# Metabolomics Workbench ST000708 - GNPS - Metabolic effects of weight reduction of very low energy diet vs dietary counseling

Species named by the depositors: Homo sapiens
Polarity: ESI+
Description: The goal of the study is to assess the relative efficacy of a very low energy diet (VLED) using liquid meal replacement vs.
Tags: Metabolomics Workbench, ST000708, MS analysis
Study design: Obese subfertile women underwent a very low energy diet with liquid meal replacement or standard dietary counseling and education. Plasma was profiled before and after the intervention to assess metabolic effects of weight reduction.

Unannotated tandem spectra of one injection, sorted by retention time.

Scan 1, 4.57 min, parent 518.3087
<mzs>180.980 180.987 360.323 458.280 458.303 458.330 518.314</mzs>
<intensities>0.15 0.06 1.00 0.05 0.13 0.06 0.92</intensities>

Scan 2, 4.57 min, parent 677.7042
<mzs>303.314 304.301 304.318 321.315 322.322 323.325 338.341 339.345 339.389 340.347 340.378 617.179 618.165 618.182 618.223</mzs>
<intensities>0.05 0.04 0.04 0.06 0.17 0.09 0.47 1.00 0.02 0.50 0.04 0.03 0.05 0.03 0.02</intensities>

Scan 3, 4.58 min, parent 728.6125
<mzs>71.087 113.128 149.023 149.043 167.033 279.157 279.169 391.284 728.617</mzs>
<intensities>0.03 0.02 0.33 0.02 0.04 0.12 0.03 1.00 0.08</intensities>

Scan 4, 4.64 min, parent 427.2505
<mzs>164.983 179.003 180.983 194.995 205.024 219.008 247.064 261.075 261.084 263.056 322.949 323.030 329.138 344.997 427.252</mzs>
<intensities>0.15 0.23 0.01 0.02 0.01 0.04 0.13 0.05 0.03 0.02 0.01 0.02 0.02 0.02 1.00</intensities>

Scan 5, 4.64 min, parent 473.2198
<mzs>147.020 147.117 165.031 210.991 229.002 305.031 361.096 417.158 473.222</mzs>
<intensities>0.12 0.04 0.04 0.04 0.04 0.05 0.13 1.00 0.42</intensities>

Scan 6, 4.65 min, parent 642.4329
<mzs>105.069 111.045 119.087 239.237 357.269 367.279 369.229 384.090 385.294 453.347 487.315 487.344 491.347 505.350 607.383 625.409 642.434</mzs>
<intensities>0.04 0.02 0.13 0.15 0.02 0.06 0.04 0.02 0.48 0.03 0.07 0.21 0.02 0.74 0.03 1.00 0.95</intensities>

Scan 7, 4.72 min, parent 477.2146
<mzs>57.073 147.117 159.083 205.043 213.163 215.143 223.051 241.064 243.170 271.204 279.111 297.124 305.036 335.177 361.096 417.159 477.218</mzs>
<intensities>0.02 0.02 0.03 0.02 0.04 0.10 0.14 0.03 0.04 0.14 0.23 0.04 0.14 0.56 0.36 1.00 0.08</intensities>

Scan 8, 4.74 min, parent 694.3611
<mzs>279.114 335.176 433.152 453.120 509.184 565.246 621.307 694.363</mzs>
<intensities>0.02 0.03 0.02 0.04 0.15 0.11 1.00 0.15</intensities>

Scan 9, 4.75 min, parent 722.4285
<mzs>102.128 433.152 453.121 509.182 565.245 621.307 722.422</mzs>
<intensities>0.26 0.02 0.02 0.07 0.05 0.94 1.00</intensities>

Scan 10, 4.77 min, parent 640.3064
<mzs>223.051 224.054 272.209 279.113 280.117 335.177 336.181 337.183 454.125 455.128 509.182 510.188 511.190 566.250 567.253 622.313 623.315</mzs>
<intensities>0.03 0.03 0.02 0.02 0.03 0.02 0.04 0.03 0.05 0.06 0.03 0.15 0.25 0.07 0.25 0.05 1.00</intensities>

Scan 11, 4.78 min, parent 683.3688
<mzs>223.052 336.179 454.127 455.127 509.182 510.185 511.189 566.249 567.249 621.310 622.314 623.314</mzs>
<intensities>0.02 0.02 0.03 0.04 0.03 0.12 0.17 0.06 0.16 0.05 0.17 1.00</intensities>

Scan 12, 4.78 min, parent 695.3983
<mzs>454.122 509.184 510.187 565.243 566.249 621.308 622.311</mzs>
<intensities>0.03 0.05 0.11 0.02 0.09 0.12 1.00</intensities>

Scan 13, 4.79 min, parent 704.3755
<mzs>84.082 184.075 223.062 341.019 342.013 355.072 356.071 357.069 371.092 372.105 373.094 430.100 431.090 445.110 447.119 643.294 644.293 646.307</mzs>
<intensities>0.02 0.05 0.03 0.02 0.03 0.06 0.03 0.03 0.03 0.03 0.05 0.02 0.03 0.03 0.04 0.13 1.00 0.03</intensities>

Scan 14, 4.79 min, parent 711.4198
<mzs>88.113 89.117 335.173 453.120 509.185 565.245 621.309 638.333 694.362 711.418</mzs>
<intensities>0.07 0.03 0.04 0.04 0.13 0.11 1.00 0.33 0.05 0.76</intensities>

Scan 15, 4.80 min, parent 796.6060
<mzs>199.163 227.201 255.230 362.272 484.361 613.493 723.276 761.566 779.580 796.615</mzs>
<intensities>0.01 0.17 0.03 0.01 0.01 0.01 0.05 0.02 0.01 1.00</intensities>

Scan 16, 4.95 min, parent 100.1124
<mzs>53.042 55.057 58.067 83.087 100.114</mzs>
<intensities>0.05 1.00 0.06 0.75 0.97</intensities>

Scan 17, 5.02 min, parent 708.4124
<mzs>88.113 227.199 255.229 706.135 706.183 708.411</mzs>
<intensities>0.18 0.13 0.01 0.01 0.01 1.00</intensities>

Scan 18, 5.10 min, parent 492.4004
<mzs>100.114 101.118 102.127 149.020 251.046 307.108 363.173 419.236 475.299 492.406</mzs>
<intensities>0.04 0.03 1.00 0.02 0.03 0.07 0.13 0.11 0.21 0.44</intensities>

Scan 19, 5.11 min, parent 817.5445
<mzs>163.111 179.106 203.140 219.174 308.120 346.173 364.188 470.228 526.288 576.250 576.270 582.348 632.335 670.388 688.393 744.460 800.518 814.959 817.542</mzs>
<intensities>0.05 0.12 0.01 0.26 0.02 0.01 0.05 0.10 0.10 0.01 0.03 0.06 0.12 0.01 0.33 0.18 0.18 0.01 1.00</intensities>

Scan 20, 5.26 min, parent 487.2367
<mzs>147.016 147.027 147.115 159.021 165.030 225.065 305.037 339.044 361.091 361.099 414.272 417.157 426.909 487.236</mzs>
<intensities>0.07 0.05 0.03 0.03 0.08 0.03 0.03 0.05 0.11 0.05 0.13 1.00 0.02 0.66</intensities>

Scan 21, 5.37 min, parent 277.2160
<mzs>57.072 98.977 157.017 159.041 179.106 235.167 277.215</mzs>
<intensities>0.04 0.12 0.13 0.02 0.21 1.00 0.44</intensities>

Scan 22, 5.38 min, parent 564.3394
<mzs>219.170 260.167 346.171 346.186 504.250</mzs>
<intensities>1.00 0.46 0.41 0.22 0.06</intensities>

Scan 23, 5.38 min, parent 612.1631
<mzs>207.031 223.060 248.984 267.002 281.049 297.080 299.065 355.047 355.071 371.086 595.117 595.150 612.163</mzs>
<intensities>0.31 0.31 0.06 0.09 0.89 0.79 0.17 0.07 1.00 0.07 0.14 0.22 0.49</intensities>

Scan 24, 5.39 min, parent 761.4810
<mzs>163.109 179.108 219.174 575.470 575.502 575.527 576.507 632.294 632.334 632.356 688.399 688.435 744.460 759.044</mzs>
<intensities>0.03 0.06 0.69 0.03 0.07 0.03 1.00 0.03 0.19 0.04 0.33 0.03 0.23 0.02</intensities>

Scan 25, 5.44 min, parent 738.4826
<mzs>88.113 184.075 372.370 549.475 623.502 738.483</mzs>
<intensities>0.11 0.01 0.02 0.01 0.07 1.00</intensities>

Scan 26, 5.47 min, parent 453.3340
<mzs>102.124 187.034 453.332</mzs>
<intensities>0.02 0.22 1.00</intensities>

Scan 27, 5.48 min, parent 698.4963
<mzs>119.088 219.198 413.323 594.176 638.130 638.155 653.412 653.446 698.499</mzs>
<intensities>0.17 0.03 0.06 0.10 0.16 0.21 0.11 0.04 1.00</intensities>

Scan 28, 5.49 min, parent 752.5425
<mzs>146.980 547.467 569.453 693.444 750.121</mzs>
<intensities>0.10 0.20 0.76 1.00 0.04</intensities>

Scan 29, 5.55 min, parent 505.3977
<mzs>59.063 470.375 505.400</mzs>
<intensities>0.37 0.04 1.00</intensities>

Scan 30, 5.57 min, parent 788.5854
<mzs>184.072 601.515 602.520 603.521 730.535</mzs>
<intensities>0.14 0.03 0.04 0.22 1.00</intensities>

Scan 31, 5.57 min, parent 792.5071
<mzs>310.268 339.283 339.301 385.275 409.165 431.215 490.294 542.324 579.523 602.513 603.479 603.525 607.495 607.523 693.475 694.509 733.416 752.501 753.545 775.535 775.567 792.512</mzs>
<intensities>0.01 0.02 0.04 0.19 0.01 0.01 0.11 0.03 0.02 0.07 0.02 0.06 0.02 0.01 0.01 0.01 0.02 0.02 0.03 0.01 0.03 1.00</intensities>

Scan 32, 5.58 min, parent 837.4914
<mzs>146.985 569.453 569.492 651.526 652.533 693.413 693.440 752.519 793.512 837.492</mzs>
<intensities>0.01 0.04 0.02 0.02 0.20 0.01 0.08 0.36 0.02 1.00</intensities>

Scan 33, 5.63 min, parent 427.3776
<mzs>71.085 81.073 86.098 121.100 139.113 157.126 165.090 185.118 203.129 315.258 319.201 397.758 410.418</mzs>
<intensities>0.02 0.02 0.03 0.04 0.10 0.02 0.05 1.00 0.10 0.18 0.19 0.03 0.12</intensities>

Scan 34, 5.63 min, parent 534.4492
<mzs>88.114 143.121 291.191 369.341 439.137 499.218 517.360 534.448</mzs>
<intensities>1.00 0.07 0.02 0.09 0.17 0.14 0.14 0.78</intensities>

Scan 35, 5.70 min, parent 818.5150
<mzs>184.071 219.175 220.177 336.295 385.273 434.257 435.190 457.230 516.310 542.336 552.279 602.513 633.521 731.434 731.534 731.567 758.581 759.432 760.586 778.532 779.530 801.523</mzs>
<intensities>0.12 0.20 0.06 0.18 1.00 0.17 0.20 0.15 0.65 0.07 0.07 0.06 0.13 0.05 0.58 0.07 0.06 0.27 0.13 0.08 0.23 0.13</intensities>

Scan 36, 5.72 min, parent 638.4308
<mzs>88.113 223.054 279.105 335.166 335.183 353.177 453.117 509.180 523.466 523.492 565.240 573.598 621.287 621.311 638.429</mzs>
<intensities>0.20 0.01 0.02 0.02 0.01 0.01 0.04 0.02 0.03 0.03 0.08 0.01 0.06 0.27 1.00</intensities>

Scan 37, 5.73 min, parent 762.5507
<mzs>184.072 185.076 219.170 573.459 573.478 573.492 577.510 577.547 579.491 621.485 621.534 703.480 703.523 704.589 704.599 745.567 762.555</mzs>
<intensities>0.08 0.02 0.03 0.02 0.03 0.08 0.32 0.02 0.10 0.16 0.01 0.02 0.01 0.04 0.01 0.02 1.00</intensities>

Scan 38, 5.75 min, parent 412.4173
<mzs>100.112 212.233 227.202 230.244 325.288 371.265 395.229 395.262 395.292 395.380 412.413</mzs>
<intensities>0.05 0.36 0.20 0.09 0.03 0.02 0.02 0.02 0.04 0.06 1.00</intensities>

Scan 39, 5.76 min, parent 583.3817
<mzs>203.147 219.173 237.079 583.383</mzs>
<intensities>0.04 1.00 0.03 0.63</intensities>

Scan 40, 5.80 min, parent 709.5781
<mzs>184.072 496.495 496.516 502.497 520.506 526.516 650.508 707.317 709.579</mzs>
<intensities>0.01 0.02 0.01 0.02 0.01 0.14 0.28 0.01 1.00</intensities>

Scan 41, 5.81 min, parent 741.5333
<mzs>162.954 184.072 503.282 531.314 551.496 552.502 558.467 626.501 666.485 682.452 703.547 703.582 704.580 719.460 720.438 722.566 724.520 725.548 726.560 739.147 739.200 741.523</mzs>
<intensities>0.02 0.02 0.01 0.01 0.01 0.12 0.02 0.01 0.01 0.20 0.01 0.02 0.03 0.01 0.01 0.01 0.01 0.05 0.04 0.01 0.01 1.00</intensities>

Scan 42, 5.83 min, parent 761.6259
<mzs>184.071 702.467 703.568 756.560 761.619</mzs>
<intensities>0.26 0.02 1.00 0.03 0.14</intensities>

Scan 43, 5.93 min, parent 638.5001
<mzs>227.183 263.207 279.111 291.197 335.173 351.206 365.231 453.113 509.185 509.206 523.454 565.247 603.505 621.310 621.467 621.525 638.495</mzs>
<intensities>0.04 0.04 0.07 0.06 0.03 0.06 0.96 0.02 0.06 0.02 0.14 0.12 0.04 0.45 1.00 0.04 0.76</intensities>

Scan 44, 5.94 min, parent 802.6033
<mzs>184.072 203.138 219.173 220.176 603.515 603.537 729.468 744.548 785.527</mzs>
<intensities>0.17 0.02 0.94 0.39 0.05 0.05 0.02 1.00 0.25</intensities>

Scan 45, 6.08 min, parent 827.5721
<mzs>341.304 342.306 627.533 628.535 642.552 740.457 740.550 810.561</mzs>
<intensities>0.08 0.03 0.45 1.00 0.03 0.04 0.04 0.14</intensities>

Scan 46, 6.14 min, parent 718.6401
<mzs>125.000 184.073 185.076 700.580 716.299</mzs>
<intensities>0.05 1.00 0.32 0.08 0.05</intensities>

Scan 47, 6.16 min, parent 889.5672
<mzs>184.074 341.301 629.547 758.542 758.572 759.561 760.580</mzs>
<intensities>0.05 0.02 1.00 0.02 0.13 0.14 0.02</intensities>

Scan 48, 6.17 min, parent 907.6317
<mzs>629.550 630.552 890.584</mzs>
<intensities>0.17 1.00 0.16</intensities>

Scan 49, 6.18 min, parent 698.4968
<mzs>119.086 337.271 362.243 413.322 547.396 557.498 663.445 681.467</mzs>
<intensities>0.17 0.16 0.12 0.08 0.06 0.06 0.02 1.00</intensities>

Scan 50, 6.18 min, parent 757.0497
<mzs>184.073 502.326 575.477 628.958 757.059</mzs>
<intensities>1.00 0.07 0.03 0.06 0.98</intensities>

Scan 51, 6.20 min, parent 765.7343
<mzs>184.073 576.514 579.527 580.531 582.511 623.495 623.523 624.505 624.551</mzs>
<intensities>0.03 0.03 0.08 1.00 0.04 0.03 0.02 0.63 0.03</intensities>

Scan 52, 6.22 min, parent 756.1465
<mzs>184.071</mzs>
<intensities>1.00</intensities>

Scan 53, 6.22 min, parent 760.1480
<mzs>125.000 184.074 185.077 186.078 758.147</mzs>
<intensities>0.04 1.00 0.31 0.10 0.06</intensities>

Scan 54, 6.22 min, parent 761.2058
<mzs>125.000 184.073 185.077 186.078 187.081 759.157</mzs>
<intensities>0.03 1.00 0.39 0.27 0.03 0.05</intensities>

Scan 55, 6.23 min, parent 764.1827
<mzs>579.535 623.501</mzs>
<intensities>1.00 0.18</intensities>

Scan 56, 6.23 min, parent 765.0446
<mzs>579.532 580.536 623.504 624.508</mzs>
<intensities>0.62 1.00 0.08 0.19</intensities>

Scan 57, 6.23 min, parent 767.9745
<mzs>184.073 185.074 186.076 582.536 582.554 626.541 758.523 758.564 759.570 760.570</mzs>
<intensities>0.42 0.08 0.02 0.06 0.02 0.05 0.04 0.60 1.00 0.43</intensities>

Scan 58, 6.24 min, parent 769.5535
<mzs>184.073 502.331 575.501 597.487 721.474 758.568 759.576</mzs>
<intensities>0.24 0.04 0.03 0.10 0.12 1.00 0.17</intensities>

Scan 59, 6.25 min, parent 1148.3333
<mzs>184.074 597.477 721.479 758.567 759.571 780.549 781.546 1148.340</mzs>
<intensities>0.07 0.04 0.07 0.72 0.12 1.00 0.10 0.40</intensities>

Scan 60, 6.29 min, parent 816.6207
<mzs>184.072 631.552 758.566</mzs>
<intensities>0.15 0.07 1.00</intensities>

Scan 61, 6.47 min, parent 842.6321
<mzs>184.072 655.562 655.585 656.569 657.573 742.573 743.535 743.572 782.483 784.580 798.529</mzs>
<intensities>0.12 0.08 0.03 0.17 1.00 0.14 0.03 0.16 0.02 0.75 0.03</intensities>

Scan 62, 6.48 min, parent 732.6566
<mzs>125.000 184.073 185.076 714.594 730.269</mzs>
<intensities>0.03 1.00 0.20 0.05 0.03</intensities>

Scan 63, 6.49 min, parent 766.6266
<mzs>86.098 125.000 184.073 339.289 480.342 526.329 625.518 707.488 764.128</mzs>
<intensities>0.02 0.05 1.00 0.08 0.05 0.10 0.78 0.03 0.09</intensities>
